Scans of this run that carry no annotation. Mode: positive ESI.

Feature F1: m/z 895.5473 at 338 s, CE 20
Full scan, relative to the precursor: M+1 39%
- 481.1924 | 54
- 482.1982 | 42
- 555.2209 | 438
- 556.2270 | 581
- 557.2253 | 339
- 558.2232 | 49
- 558.2502 | 51
- 584.2244 | 45
- 614.2379 | 481
- 615.2413 | 999
- 616.2399 | 862
- 617.2474 | 269
- 618.2452 | 98
- 893.5174 | 61
- 895.5463 | 139

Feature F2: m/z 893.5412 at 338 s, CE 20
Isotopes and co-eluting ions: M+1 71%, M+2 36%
- 481.1777 | 31
- 481.1961 | 39
- 555.2231 | 634
- 556.1964 | 54
- 556.2335 | 204
- 557.2239 | 125
- 583.2156 | 44
- 614.2358 | 999
- 615.2402 | 826
- 616.2423 | 446
- 617.2495 | 140
- 893.5369 | 170

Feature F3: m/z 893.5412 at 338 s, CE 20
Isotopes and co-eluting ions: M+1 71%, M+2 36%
- 481.1911 | 83
- 555.2217 | 648
- 556.2014 | 97
- 556.2284 | 183
- 557.2273 | 148
- 614.2385 | 908
- 615.2416 | 999
- 616.2195 | 111
- 616.2479 | 310
- 617.2391 | 74
- 617.2673 | 56
- 893.5414 | 192

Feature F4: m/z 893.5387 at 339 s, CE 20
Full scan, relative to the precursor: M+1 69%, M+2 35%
- 153.0028 | 48
- 481.1878 | 113
- 510.1889 | 79
- 555.2270 | 739
- 556.1968 | 56
- 556.2227 | 199
- 556.2469 | 161
- 557.2249 | 117
- 557.2433 | 45
- 582.2473 | 72
- 614.2200 | 451
- 614.2432 | 814
- 615.2360 | 999
- 615.2601 | 396
- 616.2300 | 293
- 616.2563 | 281
- 617.2510 | 112
- 893.5395 | 264

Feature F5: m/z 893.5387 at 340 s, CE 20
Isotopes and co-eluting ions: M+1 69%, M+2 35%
- 481.1728 | 38
- 481.2034 | 107
- 555.2211 | 602
- 556.2253 | 282
- 557.2255 | 166
- 614.2404 | 999
- 615.2413 | 933
- 616.2281 | 166
- 616.2548 | 173
- 617.2380 | 133
- 893.5476 | 185

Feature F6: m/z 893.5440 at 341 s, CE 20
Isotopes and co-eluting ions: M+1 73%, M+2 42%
- 213.1498 | 62
- 481.1733 | 116
- 481.2012 | 44
- 555.2186 | 609
- 555.2452 | 168
- 556.2329 | 333
- 557.2154 | 63
- 557.2448 | 36
- 583.2087 | 77
- 614.1977 | 240
- 614.2399 | 999
- 615.2158 | 241
- 615.2464 | 778
- 616.2429 | 282
- 617.1807 | 40
- 617.2471 | 44
- 893.5404 | 267

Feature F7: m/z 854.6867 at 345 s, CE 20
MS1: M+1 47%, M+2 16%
- 109.1042 | 55
- 111.1165 | 40
- 133.0995 | 80
- 135.1213 | 42
- 147.1149 | 82
- 161.1264 | 62
- 161.1348 | 59
- 173.1416 | 48
- 175.1478 | 76
- 184.0726 | 347
- 201.1591 | 99
- 203.1797 | 39
- 221.1543 | 54
- 325.2867 | 55
- 397.3784 | 999
- 398.3830 | 355
- 399.3955 | 47
- 406.2658 | 36

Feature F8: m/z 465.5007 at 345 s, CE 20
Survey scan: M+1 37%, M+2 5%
- 99.9981 | 88
- 125.1305 | 70
- 139.1540 | 70
- 158.0315 | 102
- 172.1643 | 81
- 176.8758 | 214
- 206.1182 | 999
- 206.1555 | 74
- 292.9547 | 77

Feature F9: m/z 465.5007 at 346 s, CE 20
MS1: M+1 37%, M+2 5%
- 105.1007 | 666
- 111.1102 | 726
- 111.1182 | 523
- 111.1242 | 566
- 125.1282 | 999
- 200.9055 | 968
- 234.9260 | 605

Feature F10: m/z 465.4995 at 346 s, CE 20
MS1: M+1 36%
- 110.0130 | 999
- 111.1045 | 204
- 111.1171 | 214
- 124.1107 | 184
- 125.1289 | 296
- 125.1367 | 235
- 153.1710 | 377
- 175.1073 | 357
- 256.9750 | 255
- 299.2824 | 184

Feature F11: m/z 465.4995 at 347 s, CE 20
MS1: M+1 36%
- 109.0945 | 152
- 111.1090 | 116
- 111.1198 | 329
- 112.1164 | 189
- 125.0542 | 140
- 207.0145 | 999
- 207.0638 | 280

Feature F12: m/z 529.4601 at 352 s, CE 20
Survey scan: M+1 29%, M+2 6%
- 147.0453 | 999
- 148.0484 | 72
- 165.0496 | 303
- 165.0603 | 248
- 166.0609 | 36

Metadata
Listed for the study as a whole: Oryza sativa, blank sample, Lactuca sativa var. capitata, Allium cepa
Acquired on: Waters Xevo G2 Q-Tof
This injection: tissue: leaf, stem; organism: Lindera praecox
Title: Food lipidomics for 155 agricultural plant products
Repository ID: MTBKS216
